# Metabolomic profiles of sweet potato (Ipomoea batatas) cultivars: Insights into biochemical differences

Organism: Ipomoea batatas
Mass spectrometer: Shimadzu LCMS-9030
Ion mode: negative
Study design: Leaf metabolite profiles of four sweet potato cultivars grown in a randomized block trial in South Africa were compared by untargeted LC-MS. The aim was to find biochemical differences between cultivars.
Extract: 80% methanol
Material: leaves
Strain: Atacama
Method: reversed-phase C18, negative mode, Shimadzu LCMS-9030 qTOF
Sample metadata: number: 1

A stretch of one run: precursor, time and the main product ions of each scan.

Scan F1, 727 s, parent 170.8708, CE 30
Mass Abund
125.872 1000

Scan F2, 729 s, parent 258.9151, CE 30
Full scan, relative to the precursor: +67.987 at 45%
Mass Abund
102.948 1000

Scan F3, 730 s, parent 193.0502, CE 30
Mass Abund
121.964 170
133.031 1000

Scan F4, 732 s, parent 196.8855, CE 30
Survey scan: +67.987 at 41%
Mass Abund
185.848 1000

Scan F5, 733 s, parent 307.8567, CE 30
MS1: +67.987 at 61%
Mass Abund
129.880 1000

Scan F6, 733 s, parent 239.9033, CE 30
Mass Abund
186.650 1000

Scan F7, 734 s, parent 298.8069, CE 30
Mass Abund
126.905 1000

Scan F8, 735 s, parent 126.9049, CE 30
Mass Abund
126.905 1000

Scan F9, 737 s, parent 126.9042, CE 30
Mass Abund
126.906 1000

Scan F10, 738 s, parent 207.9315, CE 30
Mass Abund
101.940 1000

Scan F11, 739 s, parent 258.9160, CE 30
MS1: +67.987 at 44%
Mass Abund
102.948 1000

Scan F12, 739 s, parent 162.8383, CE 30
Mass Abund
123.127 1000

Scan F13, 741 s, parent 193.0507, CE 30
Mass Abund
102.934 911
133.028 1000

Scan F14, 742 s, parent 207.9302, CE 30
Mass Abund
110.615 1000

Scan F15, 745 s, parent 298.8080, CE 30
Mass Abund
126.905 1000

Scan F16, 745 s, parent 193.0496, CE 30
Mass Abund
133.029 1000

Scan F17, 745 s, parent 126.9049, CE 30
Mass Abund
126.904 1000

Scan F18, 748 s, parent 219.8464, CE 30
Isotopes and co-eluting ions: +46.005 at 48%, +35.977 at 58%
Mass Abund
166.867 1000

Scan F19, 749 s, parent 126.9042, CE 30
Mass Abund
126.904 1000

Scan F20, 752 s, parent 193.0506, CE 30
Mass Abund
133.029 1000

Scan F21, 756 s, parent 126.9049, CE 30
Mass Abund
126.902 1000

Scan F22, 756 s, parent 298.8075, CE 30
Mass Abund
126.906 1000

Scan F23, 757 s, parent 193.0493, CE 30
Mass Abund
133.030 1000

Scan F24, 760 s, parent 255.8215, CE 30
Mass Abund
201.835 1000
219.840 528

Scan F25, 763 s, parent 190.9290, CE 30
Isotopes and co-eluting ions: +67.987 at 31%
Mass Abund
122.017 1000

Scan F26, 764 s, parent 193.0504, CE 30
Mass Abund
133.029 1000

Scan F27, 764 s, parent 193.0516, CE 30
Mass Abund
133.029 1000

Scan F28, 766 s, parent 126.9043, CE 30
Mass Abund
126.904 1000

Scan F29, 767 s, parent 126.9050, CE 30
Mass Abund
126.904 1000

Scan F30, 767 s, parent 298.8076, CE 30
Mass Abund
126.904 1000

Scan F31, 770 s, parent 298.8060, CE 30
Mass Abund
126.905 1000
201.438 144

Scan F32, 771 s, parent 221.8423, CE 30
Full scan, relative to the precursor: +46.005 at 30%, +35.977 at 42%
Mass Abund
184.879 1000

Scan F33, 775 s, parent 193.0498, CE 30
Mass Abund
133.030 1000

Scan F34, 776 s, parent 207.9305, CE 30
Mass Abund
101.941 1000

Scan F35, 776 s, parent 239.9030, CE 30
Mass Abund
174.050 1000

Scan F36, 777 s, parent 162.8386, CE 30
Mass Abund
145.891 1000

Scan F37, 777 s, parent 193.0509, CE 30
Mass Abund
133.031 1000

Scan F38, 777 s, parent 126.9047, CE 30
Mass Abund
126.904 1000

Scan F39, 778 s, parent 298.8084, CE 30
Mass Abund
126.904 1000

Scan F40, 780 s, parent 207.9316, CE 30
Mass Abund
205.433 1000
